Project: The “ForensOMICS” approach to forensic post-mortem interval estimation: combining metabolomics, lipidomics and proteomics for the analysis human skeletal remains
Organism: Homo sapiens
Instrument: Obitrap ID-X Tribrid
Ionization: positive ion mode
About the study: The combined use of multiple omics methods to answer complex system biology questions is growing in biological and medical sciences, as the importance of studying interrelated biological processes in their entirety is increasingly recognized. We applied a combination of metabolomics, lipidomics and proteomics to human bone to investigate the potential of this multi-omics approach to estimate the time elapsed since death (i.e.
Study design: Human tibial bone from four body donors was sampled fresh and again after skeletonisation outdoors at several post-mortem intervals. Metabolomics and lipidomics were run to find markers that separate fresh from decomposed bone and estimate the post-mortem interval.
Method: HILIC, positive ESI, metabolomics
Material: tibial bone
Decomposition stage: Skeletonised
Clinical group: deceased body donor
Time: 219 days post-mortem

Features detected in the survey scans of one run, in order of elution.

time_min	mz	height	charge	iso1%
5.02	779.046	3.1e4	-	-
5.04	127.058	6.6e4	-	-
5.04	156.113	3.7e4	-	-
5.04	818.645	2.9e4	-	-
5.05	193.096	4.4e4	-	-
5.07	666.467	5.8e4	-	-
5.07	909.620	3.4e4	-	-
5.07	801.060	3.1e4	-	-
5.08	173.460	9.3e4	-	-
5.09	110.071	1.7e5	-	-
5.09	492.244	1.6e5	1	23
5.09	195.112	7.2e4	-	-
5.09	641.775	5.1e4	-	-
5.09	655.078	4.7e4	-	-
5.09	172.107	4.6e4	-	-
5.09	150.077	4.4e4	-	-
5.09	209.128	3.6e4	-	-
5.09	375.346	3.6e4	-	-
5.09	186.221	3.2e4	-	-
5.10	593.087	8.4e4	-	-
5.10	626.395	3.5e4	-	-
5.12	173.462	1.9e5	-	-
5.12	159.027	6.1e4	-	-
5.12	219.079	4.4e4	-	-
5.12	130.162	4.1e4	-	-
5.12	173.078	4.0e4	-	-
5.12	401.763	3.9e4	-	-
5.12	350.326	3.6e4	-	-
5.12	657.532	3.4e4	-	-
5.12	123.964	3.0e4	-	-
5.16	180.101	6.3e4	-	-
5.16	656.451	3.2e4	-	-
5.16	587.365	3.1e4	-	-
5.17	148.086	3.9e4	-	-
5.18	584.471	4.9e4	-	-
5.18	311.149	4.0e4	-	-
5.18	144.113	3.1e4	-	-
5.18	558.916	3.1e4	-	-
5.20	226.154	3.0e4	-	-
5.21	712.506	1.9e5	-	-
5.21	570.456	1.0e5	-	-
5.21	993.745	9.9e4	1	28
5.21	651.453	8.8e4	-	-
5.21	598.084	7.5e4	-	-
5.21	779.046	5.2e4	-	-
5.21	842.524	4.6e4	-	-
5.21	423.776	4.6e4	-	-
5.21	244.155	4.4e4	-	-
5.21	910.121	4.3e4	-	-
5.21	543.338	4.1e4	-	-
5.21	150.066	3.9e4	-	-
5.21	705.511	3.4e4	-	-
5.21	196.125	3.2e4	-	-
5.21	744.451	3.2e4	-	-
5.21	491.307	3.2e4	-	-
5.21	886.048	3.1e4	-	-
5.21	385.378	3.0e4	-	-
5.21	510.435	3.3e4	-	-
5.21	267.112	3.0e4	-	-
5.23	644.456	3.3e4	-	-
5.25	188.118	8.0e4	-	-
5.25	235.201	3.3e4	-	-
5.25	527.432	2.9e4	-	-
5.25	818.645	2.9e4	-	-
5.26	640.737	3.8e4	-	-
5.26	832.503	2.9e4	-	-
5.27	151.086	6.2e4	-	-
5.27	141.102	3.4e4	-	-
5.27	431.123	3.2e4	-	-
5.31	139.086	1.2e5	-	-
5.31	651.788	3.9e4	-	-
5.31	936.565	3.4e4	-	-
5.31	553.352	3.1e4	-	-
5.31	110.060	3.0e4	-	-
5.35	705.010	1.3e5	-	-
5.35	519.375	4.8e4	-	-
5.35	333.299	4.7e4	-	-
5.35	297.241	4.1e4	-	-
5.35	341.181	3.7e4	-	-
5.35	967.661	3.6e4	2	110
5.35	172.152	3.2e4	-	-
5.36	173.462	1.6e5	-	-
5.36	607.093	1.5e5	-	-
5.36	182.128	9.7e4	-	-
5.36	744.581	9.5e4	1	56
5.36	483.877	9.0e4	-	-
5.36	627.099	8.1e4	-	-
5.36	921.688	6.6e4	-	-
5.36	798.499	5.1e4	-	-
5.36	639.472	4.9e4	-	-
5.36	680.804	4.8e4	-	-
5.36	627.434	4.5e4	-	-
5.36	655.412	4.4e4	-	-
5.36	950.722	4.3e4	-	-
5.36	600.381	4.1e4	-	-
5.36	543.339	3.9e4	-	-
5.36	716.435	3.8e4	-	-
5.36	553.485	3.5e4	-	-
5.36	289.236	3.4e4	-	-
5.36	709.513	3.4e4	-	-
5.36	613.506	3.3e4	-	-
5.36	130.163	3.0e4	-	-
5.37	393.209	4.5e4	-	-
5.37	479.642	4.1e4	-	-
5.39	661.486	3.6e4	-	-
5.40	243.112	3.1e4	-	-
5.41	171.112	4.4e4	-	-
5.41	183.112	4.0e4	-	-
5.41	537.534	4.0e4	-	-
5.41	994.748	3.7e4	-	-
5.42	174.123	1.3e5	-	-
5.42	144.113	6.3e4	-	-
5.42	757.034	5.9e4	-	-
5.42	217.104	5.8e4	-	-
5.42	859.100	5.7e4	-	-
5.42	489.814	5.2e4	-	-
5.42	527.434	4.2e4	-	-
5.42	564.070	4.0e4	-	-
5.42	749.538	3.9e4	-	-
5.42	779.047	3.7e4	-	-
5.42	179.063	3.4e4	-	-
5.42	474.290	3.1e4	-	-
5.43	583.743	3.9e4	-	-
5.43	655.078	3.6e4	-	-
5.43	165.102	3.5e4	-	-
5.43	578.368	2.9e4	-	-
5.44	885.547	5.2e4	-	-
5.44	130.122	4.2e4	-	-
5.44	600.466	3.8e4	-	-
5.44	437.235	3.7e4	-	-
5.44	195.112	3.3e4	-	-
5.44	416.284	3.3e4	-	-
5.44	669.753	3.2e4	-	-
5.44	453.415	3.1e4	-	-
5.44	741.465	3.0e4	-	-
5.44	513.415	2.9e4	-	-
5.45	169.096	5.8e4	-	-
5.45	705.512	4.1e4	-	-
5.45	439.381	3.4e4	-	-
5.45	788.477	3.3e4	-	-
5.45	525.286	3.3e4	-	-
5.45	908.554	3.2e4	-	-
5.45	509.459	3.2e4	-	-
5.46	136.061	9.2e4	-	-
5.47	611.719	5.2e4	-	-
5.47	842.525	3.3e4	-	-
5.47	430.264	3.2e4	-	-
5.48	260.150	1.0e5	-	-
5.49	627.434	3.7e4	-	-
5.49	700.425	3.4e4	-	-
5.49	415.253	3.1e4	-	-
5.49	607.456	3.0e4	2	72
5.50	269.210	3.0e4	-	-
5.51	105.110	2.3e5	-	-
5.51	186.221	3.2e4	-	-
5.52	173.460	1.3e5	-	-
5.53	116.106	6.0e4	-	-
5.53	392.748	4.3e4	-	-
5.53	156.113	3.5e4	-	-
5.54	968.164	3.3e4	-	-
5.54	240.151	3.0e4	-	-
5.56	866.597	4.2e4	-	-
5.56	888.610	3.5e4	-	-
5.56	491.308	3.4e4	-	-
5.56	153.113	3.3e4	-	-
5.58	680.805	3.5e4	-	-
5.59	110.071	1.8e5	-	-
5.60	184.107	4.9e4	-	-
5.61	103.032	1.4e5	-	-
5.62	187.126	5.4e4	-	-
5.62	128.081	5.3e4	-	-
5.62	709.510	3.9e4	-	-
5.62	171.112	3.6e4	-	-
5.62	124.075	3.1e4	-	-
5.62	641.071	2.9e4	-	-
5.63	173.460	2.2e5	-	-
5.63	967.663	3.8e4	-	-
5.63	295.226	3.7e4	-	-
5.63	350.326	3.6e4	-	-
5.63	644.456	3.5e4	-	-
5.63	158.153	3.2e4	-	-
5.63	886.049	3.0e4	-	-
5.63	159.112	2.9e4	-	-
5.64	524.373	8.6e4	-	-
5.64	931.633	4.8e4	-	-
5.64	578.745	4.7e4	-	-
5.64	128.106	3.5e4	-	-
5.64	375.346	2.9e4	-	-
5.65	670.087	4.0e4	-	-
5.67	583.074	1.1e5	-	-
5.67	668.981	8.8e4	-	-
5.67	666.129	7.9e4	3	69
5.67	521.771	4.3e4	-	-
5.67	512.821	4.1e4	-	-
5.67	881.113	4.0e4	-	-
5.67	906.697	4.0e4	-	-
5.67	598.418	3.9e4	-	-
5.67	499.313	3.8e4	-	-
5.67	672.408	3.8e4	-	-
5.67	303.883	3.6e4	-	-
